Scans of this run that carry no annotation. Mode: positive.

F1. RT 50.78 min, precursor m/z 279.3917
- 149.1100 | 78
- 191.1195 | 6
- 201.1369 | 17
- 205.1256 | 38
- 216.9607 | 3
- 219.0941 | 100
- 223.1714 | 8
- 237.1479 | 2
- 258.7119 | 8

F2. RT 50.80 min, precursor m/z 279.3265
- 149.1200 | 92
- 150.0855 | 2
- 191.1316 | 9
- 201.1992 | 20
- 205.0685 | 36
- 205.2222 | 3
- 219.1408 | 100
- 256.8985 | 3

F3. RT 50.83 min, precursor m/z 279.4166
- 149.0968 | 100
- 201.1970 | 14
- 205.1467 | 41
- 219.1620 | 81
- 256.0169 | 8
- 261.1879 | 3

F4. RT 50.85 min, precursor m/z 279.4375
- 149.1101 | 67
- 185.0858 | 2
- 201.1533 | 21
- 205.1040 | 34
- 205.2247 | 5
- 206.1481 | 2
- 219.1191 | 100
- 223.1822 | 3
- 233.1518 | 5

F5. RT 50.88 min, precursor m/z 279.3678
- 149.1117 | 100
- 167.1480 | 4
- 201.2039 | 7
- 205.1376 | 28
- 219.1174 | 79
- 223.1368 | 6
- 243.1880 | 5

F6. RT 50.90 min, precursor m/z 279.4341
- 137.1484 | 4
- 149.1142 | 100
- 201.1427 | 15
- 204.1821 | 3
- 204.7773 | 3
- 205.1462 | 71
- 219.0885 | 83
- 233.2418 | 2
- 242.0853 | 2

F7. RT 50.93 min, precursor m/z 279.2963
- 149.1343 | 100
- 201.1850 | 12
- 205.1352 | 57
- 219.1358 | 86
- 233.9921 | 6
- 238.9296 | 6
- 277.0547 | 2

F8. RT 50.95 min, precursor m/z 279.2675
- 149.1274 | 100
- 173.2109 | 3
- 191.0675 | 3
- 194.0541 | 3
- 199.0397 | 4
- 201.1063 | 4
- 205.1469 | 43
- 219.1327 | 61
- 222.2103 | 2

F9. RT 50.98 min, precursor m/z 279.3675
- 149.1387 | 100
- 173.0763 | 5
- 191.1481 | 3
- 201.1396 | 20
- 204.0561 | 2
- 205.0815 | 66
- 219.1199 | 95
- 223.1828 | 3
- 251.0856 | 2
- 255.8510 | 10

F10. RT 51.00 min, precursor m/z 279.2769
- 149.1092 | 100
- 167.1482 | 5
- 169.0860 | 7
- 201.0945 | 9
- 205.0994 | 28
- 215.2733 | 3
- 219.0962 | 79
- 223.2367 | 9
- 235.0546 | 4

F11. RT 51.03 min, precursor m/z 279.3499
- 149.1297 | 100
- 150.0283 | 4
- 191.1942 | 6
- 201.1221 | 12
- 205.0921 | 52
- 205.2264 | 7
- 219.1356 | 79

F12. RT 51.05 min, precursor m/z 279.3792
- 149.1212 | 96
- 191.0245 | 4
- 201.1234 | 24
- 205.1347 | 39
- 215.2109 | 3
- 219.1084 | 100
- 223.0925 | 5
- 233.1171 | 5
- 237.7420 | 3
- 263.2736 | 4

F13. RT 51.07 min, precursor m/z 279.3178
- 149.1236 | 100
- 167.1181 | 5
- 191.1810 | 2
- 201.1379 | 8
- 205.1326 | 57
- 219.1328 | 65
- 261.1640 | 8

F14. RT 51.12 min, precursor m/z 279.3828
- 149.0936 | 100
- 165.1483 | 3
- 201.1479 | 11
- 205.1714 | 51
- 219.0932 | 90
- 223.1188 | 5

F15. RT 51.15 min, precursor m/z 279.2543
- 149.1209 | 100
- 167.1484 | 2
- 191.1167 | 11
- 201.1327 | 13
- 205.1130 | 49
- 209.1590 | 3
- 209.9609 | 2
- 219.1222 | 89
- 223.1860 | 6

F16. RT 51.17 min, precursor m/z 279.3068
- 149.1035 | 100
- 150.1167 | 4
- 167.1478 | 2
- 191.1576 | 11
- 201.1807 | 16
- 205.1472 | 46
- 209.2105 | 2
- 219.0855 | 55
- 261.1790 | 3

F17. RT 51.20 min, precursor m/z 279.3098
- 123.1166 | 5
- 149.1206 | 100
- 201.1233 | 5
- 205.1031 | 49
- 214.0230 | 3
- 219.1367 | 82
- 222.9920 | 3
- 223.2201 | 3
- 237.9891 | 7
- 243.1483 | 2
- 255.9775 | 4
- 261.2421 | 3
- 269.0858 | 5

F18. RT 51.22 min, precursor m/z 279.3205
- 149.1185 | 100
- 163.2109 | 3
- 171.2109 | 7
- 191.1315 | 2
- 201.0714 | 14
- 205.1509 | 44
- 219.1459 | 54
- 237.9608 | 3

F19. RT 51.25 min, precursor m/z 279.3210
- 149.1092 | 100
- 169.8951 | 3
- 201.1371 | 11
- 205.0975 | 25
- 219.1389 | 41
- 261.0232 | 4
- 261.2543 | 3

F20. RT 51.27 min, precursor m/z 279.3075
- 149.1000 | 100
- 173.1484 | 5
- 201.0887 | 19
- 205.1364 | 52
- 219.1316 | 86
- 220.1481 | 5
- 223.2046 | 7
- 233.0858 | 3
- 261.0233 | 2
- 276.9611 | 3

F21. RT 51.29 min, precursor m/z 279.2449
- 149.1006 | 100
- 167.0869 | 4
- 185.2107 | 3
- 201.1148 | 10
- 205.1144 | 61
- 217.2735 | 4
- 219.1195 | 58
- 261.0859 | 3

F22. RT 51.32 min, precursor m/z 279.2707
- 149.1117 | 100
- 201.1005 | 16
- 205.1194 | 65
- 219.1231 | 73

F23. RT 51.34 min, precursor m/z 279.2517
- 149.1317 | 100
- 167.1604 | 11
- 191.2380 | 3
- 201.1545 | 9
- 204.2393 | 2
- 205.1412 | 47
- 219.1096 | 75

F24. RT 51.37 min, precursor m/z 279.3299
- 149.1298 | 100
- 201.1191 | 6
- 205.1379 | 47
- 219.1316 | 69
- 223.0631 | 6
- 251.9606 | 3

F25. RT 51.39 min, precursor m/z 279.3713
- 149.1209 | 100
- 205.1282 | 60
- 219.1315 | 60
- 223.1742 | 7
- 251.0543 | 3

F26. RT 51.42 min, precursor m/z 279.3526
- 149.1007 | 100
- 172.9650 | 2
- 201.1293 | 7
- 204.1720 | 3
- 205.1512 | 51
- 219.1112 | 91
- 223.1396 | 5
- 236.1482 | 3
- 261.1795 | 2

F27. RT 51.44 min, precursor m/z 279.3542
- 139.0870 | 5
- 149.1342 | 100
- 191.0885 | 2
- 201.1451 | 20
- 204.7590 | 7
- 205.1203 | 22
- 215.0231 | 2
- 219.1174 | 65
- 220.2107 | 3
- 223.1537 | 8
- 268.1796 | 2
- 268.8669 | 5

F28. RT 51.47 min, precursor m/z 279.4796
- 149.1282 | 100
- 173.1792 | 4
- 201.1847 | 14
- 202.0860 | 3
- 205.1341 | 31
- 219.1383 | 75
- 223.1359 | 3
- 256.9921 | 2

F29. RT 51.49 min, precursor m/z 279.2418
- 149.1567 | 100
- 191.1168 | 3
- 201.0859 | 17
- 205.0815 | 62
- 219.1395 | 99
- 223.2119 | 6
- 261.1533 | 3

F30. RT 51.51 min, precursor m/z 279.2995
- 149.1687 | 100
- 173.1171 | 2
- 201.1401 | 5
- 205.1118 | 56
- 219.1149 | 51
- 223.1592 | 2
- 237.1482 | 4
- 243.1480 | 3

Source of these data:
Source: Chlosyne lacinia
Material: feces
Extract: methanol:water 7:3
Method: positive mode, ion trap
Study: C.lacinia e T. diversifolia
